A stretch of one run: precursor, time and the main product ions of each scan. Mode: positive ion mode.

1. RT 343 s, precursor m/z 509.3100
491.408 100
449.133 86
450.124 68
435.167 59
473.227 35
477.347 29
451.266 28
401.912 25
490.525 25
446.096 24
500.707 23
411.207 22
492.247 17
339.335 17
431.310 17
323.185 17
446.876 16
465.114 15
419.972 14
335.096 14
311.248 14
389.063 14

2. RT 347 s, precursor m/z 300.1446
283.107 100
282.156 94
240.972 40
268.213 33
240.123 17
254.188 16
272.140 14
258.058 12
144.067 11
156.919 11
176.060 9
199.148 9
160.129 9
212.092 8
255.168 8
249.248 8
113.130 8
200.129 8
213.102 8
244.301 7
210.178 6
153.081 5

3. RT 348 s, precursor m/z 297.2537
279.155 100
251.239 11
209.063 11
265.179 9
280.114 8
261.249 7
183.103 6
237.123 6
156.084 6
233.045 5
247.247 3
243.211 3
167.095 3
254.827 3
223.139 3
125.022 3
155.099 3
197.009 3
149.022 3
143.170 3
182.158 2
191.156 2

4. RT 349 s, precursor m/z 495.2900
477.190 100
439.207 46
435.022 45
463.221 35
436.025 33
437.197 29
237.022 16
459.196 15
478.280 15
263.114 14
377.361 12
381.145 12
375.015 12
357.216 11
209.175 11
371.268 10
310.026 10
460.340 10
421.354 9
449.235 9
329.243 9
405.268 9

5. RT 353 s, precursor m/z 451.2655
433.213 100
391.075 15
367.157 14
392.967 13
410.138 8
443.100 7
283.110 7
113.048 7
401.114 7
420.855 7
415.336 7
123.025 6
331.092 6
388.068 5
377.052 5
137.053 5
363.245 5
409.249 5
429.305 5
406.873 4
353.114 4
261.195 4

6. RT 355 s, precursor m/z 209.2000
191.033 100
149.095 63
167.051 33
182.151 19
135.024 17
139.172 14
153.167 12
137.078 10
121.072 10
163.124 10
176.954 9
151.115 8
113.065 7
85.093 6
122.952 6
191.999 6
168.165 6
181.190 5
125.036 3
150.012 3
164.099 3
69.003 2

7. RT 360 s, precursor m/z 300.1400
283.252 100
282.281 90
241.019 35
268.268 25
258.177 21
240.196 18
158.169 17
265.321 13
172.068 11
212.013 11
238.074 10
272.273 10
212.958 10
151.167 9
111.124 8
242.996 8
198.144 7
123.029 7
254.301 7
170.192 6
255.253 5
139.093 5

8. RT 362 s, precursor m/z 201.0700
160.210 100
183.123 37
159.061 25
113.954 22
141.953 21
140.934 20
166.088 16
156.084 13
172.132 12
145.104 12
173.162 10
183.996 9
178.033 7
137.050 6
123.022 6
169.027 5
87.116 5

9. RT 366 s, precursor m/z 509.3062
491.125 100
448.996 85
450.003 41
451.341 28
492.439 25
435.218 25
500.652 24
433.249 19
321.185 18
420.224 14
477.259 13
421.263 13
301.194 12
430.775 10
471.898 10
337.247 9
468.154 9
305.151 9
464.965 9
359.194 8
351.141 8
473.572 8

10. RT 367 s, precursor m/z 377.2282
261.044 100
279.054 57
278.853 27
235.063 25
296.863 17
217.054 13
123.080 8
374.068 8
369.971 7
202.807 7
130.097 6
149.019 6

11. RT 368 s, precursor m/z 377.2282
359.254 100
360.214 31
317.022 25
260.976 18
267.188 16
303.231 16
341.322 15
289.283 10
95.092 9
319.296 8
279.092 8
109.046 7
347.035 7
281.092 7
337.155 7
290.356 6
155.102 6
161.146 6
195.231 6
335.244 6
333.299 6
368.227 6

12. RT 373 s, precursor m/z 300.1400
282.294 100
283.223 97
240.128 13
259.133 10
268.228 10
184.139 8
113.060 8
200.180 7
254.248 7
204.211 6
257.219 6
258.191 6
281.224 6
283.937 5
99.006 5
143.092 5
242.760 5
168.115 5
218.130 5
98.025 4
144.069 3
223.253 3

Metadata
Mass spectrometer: LTQ Velos ETD
Run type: blank
Method: LC-MS/MS lipidomics, positive mode
Study: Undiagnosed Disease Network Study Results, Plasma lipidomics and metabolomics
